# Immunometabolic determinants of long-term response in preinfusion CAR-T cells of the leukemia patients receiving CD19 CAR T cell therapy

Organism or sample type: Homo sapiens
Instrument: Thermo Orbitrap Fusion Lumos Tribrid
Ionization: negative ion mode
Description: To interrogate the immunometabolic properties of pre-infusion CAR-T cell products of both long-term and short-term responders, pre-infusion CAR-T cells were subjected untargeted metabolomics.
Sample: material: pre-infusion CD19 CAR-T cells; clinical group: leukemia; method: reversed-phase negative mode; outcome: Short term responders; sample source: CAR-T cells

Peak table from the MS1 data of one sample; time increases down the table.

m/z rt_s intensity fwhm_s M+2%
623.0355 500 1.3e5 18 -
439.0390 500 1.2e5 36 -
306.9825 500 7.9e4 10 -
523.0408 500 1.2e5 42 -
474.9831 500 8.9e4 21 -
529.0313 501 2.6e5 40 -
525.0185 501 2.3e5 52 -
470.9897 501 1.7e5 33 -
436.9870 501 1.6e5 42 -
313.2394 501 1.0e5 4 -
529.0684 501 8.9e4 39 -
560.9989 501 8.5e4 4 -
161.0459 501 8.4e4 7 -
408.9924 501 3.3e5 39 -
427.0023 501 3.2e5 44 -
418.9965 501 2.8e5 62 -
463.0216 501 2.6e5 43 -
495.0089 501 2.5e5 44 -
481.0305 501 2.4e5 44 -
463.0027 501 2.4e5 54 -
376.9861 501 2.2e5 33 -
509.0054 501 2.2e5 40 -
465.0556 501 1.5e5 38 -
565.0312 501 1.3e5 21 -
473.0431 501 1.3e5 35 -
218.9885 501 1.1e5 9 -
484.9871 501 1.0e5 9 -
236.9964 501 1.0e5 16 -
627.0299 501 9.7e4 7 -
188.9980 501 9.5e4 6 -
447.0458 501 7.2e4 6 -
499.0212 502 2.5e5 39 -
495.0461 502 1.5e5 34 -
535.0404 502 1.0e5 38 -
471.0466 502 9.4e4 33 -
130.9929 502 7.3e4 3 -
285.2076 503 1.9e5 3 -
559.0219 503 1.6e5 47 -
557.0250 503 1.6e5 48 -
527.0527 503 1.1e5 35 -
601.0119 503 8.8e4 8 -
515.0154 503 2.6e5 62 -
507.0088 503 2.3e5 46 -
497.0057 503 2.2e5 42 -
480.9931 503 2.0e5 41 -
545.0061 503 1.9e5 43 -
543.0281 503 1.9e5 41 -
535.0022 503 1.8e5 39 -
499.0409 503 1.8e5 42 -
687.5457 503 1.4e5 48 -
617.0252 503 1.3e5 30 -
438.9839 503 1.1e5 40 -
541.0510 503 9.7e4 10 -
190.9941 503 9.3e4 10 -
425.0417 503 9.2e4 5 -
273.0173 503 7.2e4 2 -
479.0519 503 6.9e4 7 -
487.0407 504 1.1e5 28 -
462.9842 504 1.0e5 34 -
619.0214 504 9.2e4 8 -
496.9873 504 7.3e4 4 -
549.0181 504 2.4e5 46 -
515.0524 504 1.5e5 38 -
605.0251 504 9.9e4 10 -
183.9919 504 7.1e4 4 -
396.9923 505 2.9e5 47 -
521.0061 505 2.8e5 37 -
464.9991 505 2.8e5 44 -
585.0188 505 2.0e5 32 -
494.9901 505 1.3e5 38 -
427.0396 505 1.3e5 34 -
516.9932 505 1.2e5 36 -
569.0056 505 1.2e5 7 -
497.0434 505 1.1e5 33 -
597.0573 505 1.1e5 9 -
127.0153 505 7.7e4 9 -
575.0349 505 1.1e5 17 -
253.0836 506 1.8e5 2 -
344.9800 506 8.4e4 7 -
178.9940 506 7.2e4 2 -
428.9990 507 2.8e5 50 -
573.0190 507 1.3e5 51 -
557.0441 507 9.5e4 6 -
145.0509 507 9.2e4 67 -
567.0475 507 8.3e4 5 -
485.0428 507 7.7e4 6 -
202.4720 508 3.3e5 7 -
501.0369 508 3.3e5 45 -
505.0118 508 3.3e5 64 -
461.0056 508 3.1e5 42 -
485.0053 508 3.1e5 41 -
537.0184 508 2.7e5 40 -
529.0119 508 2.6e5 43 -
202.1152 508 2.5e5 20 -
491.0151 508 2.4e5 39 -
475.0023 508 2.4e5 37 -
493.0307 508 2.3e5 40 -
517.0116 508 2.3e5 47 -
533.0434 508 2.2e5 40 -
495.0284 508 2.2e5 58 -
513.0186 508 2.2e5 57 -
454.9960 508 2.1e5 39 -
222.0780 508 2.0e5 3 -
457.0307 508 1.9e5 55 -
541.0314 508 1.9e5 38 -
591.0287 508 1.9e5 10 -
521.0246 508 1.8e5 41 -
410.9900 508 1.8e5 48 -
519.0088 508 1.8e5 41 -
557.0057 508 1.8e5 30 -
545.0251 508 1.6e5 48 -
364.9854 508 1.5e5 48 -
538.9961 508 1.4e5 34 -
555.0285 508 1.4e5 45 -
593.0449 508 1.3e5 47 -
525.0374 508 1.3e5 41 -
571.0022 508 1.2e5 37 -
562.9957 508 1.2e5 29 -
585.0385 508 1.2e5 20 -
390.9839 508 1.1e5 48 -
609.0386 508 1.1e5 6 -
402.9838 508 1.1e5 58 -
649.0331 508 1.0e5 3 -
671.0368 508 9.9e4 9 -
507.0464 508 8.8e4 34 -
517.0493 508 8.5e4 5 -
609.0183 508 8.1e4 6 -
530.9899 508 6.9e4 2 -
473.0052 508 4.0e5 48 -
449.0056 508 2.9e5 53 -
457.0116 508 2.8e5 35 -
469.0115 508 2.5e5 39 -
547.0218 508 2.4e5 55 -
511.0211 508 2.4e5 40 -
549.0380 508 1.8e5 17 -
543.0475 508 1.8e5 38 -
543.0089 508 1.7e5 50 -
575.0153 508 1.6e5 46 -
422.9899 508 1.6e5 42 -
515.0338 508 1.5e5 36 -
571.0411 508 1.4e5 42 -
503.0344 508 1.3e5 39 -
577.0322 508 1.3e5 60 -
414.9839 508 1.1e5 46 -
518.9897 508 1.0e5 36 -
615.0079 508 9.8e4 12 -
555.0472 508 9.6e4 20 -
635.0144 508 8.9e4 8 -
477.0553 508 8.4e4 8 -
186.9996 508 7.9e4 15 -
519.0274 509 3.0e5 60 -
500.9997 509 2.7e5 40 -
537.0378 509 1.4e5 46 -
631.0430 509 1.1e5 5 -
605.0457 509 8.5e4 5 -
503.0528 509 7.2e4 4 -
331.0200 509 6.4e4 4 -
173.9264 510 1.2e5 80 -
353.0236 510 8.5e4 11 -
490.9959 511 2.2e5 36 -
643.0417 511 1.4e5 38 -
564.9920 511 1.0e5 32 -
647.0533 511 9.4e4 29 -
209.0032 511 7.7e4 5 -
561.0375 512 2.4e5 31 -
527.0350 512 1.9e5 59 -
482.9901 512 1.5e5 32 -
450.9834 512 1.5e5 39 -
629.0253 512 1.4e5 36 -
603.0291 512 1.1e5 10 -
641.0258 512 1.0e5 7 -
208.9838 512 9.1e4 3 -
595.0219 512 9.1e4 6 -
270.9816 512 6.9e4 7 -
581.0055 513 7.8e4 4 -
524.2795 513 1.7e5 2 -
551.0152 513 1.4e5 49 -
625.0517 513 9.9e4 11 -
129.9367 513 7.4e4 6 -
533.0245 514 1.9e5 34 -
472.9864 514 9.7e4 25 -
725.0453 514 9.0e4 6 -
161.0459 514 7.9e4 6 -
271.0009 514 7.8e4 4 -
201.0717 515 2.2e5 26 -
828.5720 515 2.1e5 67 -
579.0284 515 2.1e5 40 -
531.0089 515 1.9e5 48 -
541.0125 515 1.9e5 42 -
581.0249 515 1.7e5 38 -
229.1810 515 1.6e5 10 -
567.0083 515 1.6e5 37 -
192.9297 515 1.5e5 92 -
545.0439 515 1.4e5 40 -
559.0022 515 1.4e5 41 -
595.0021 515 1.1e5 30 -
603.0489 515 1.1e5 5 -
605.0052 515 1.0e5 9 -
486.9837 515 9.9e4 27 -
520.9862 515 9.3e4 14 -
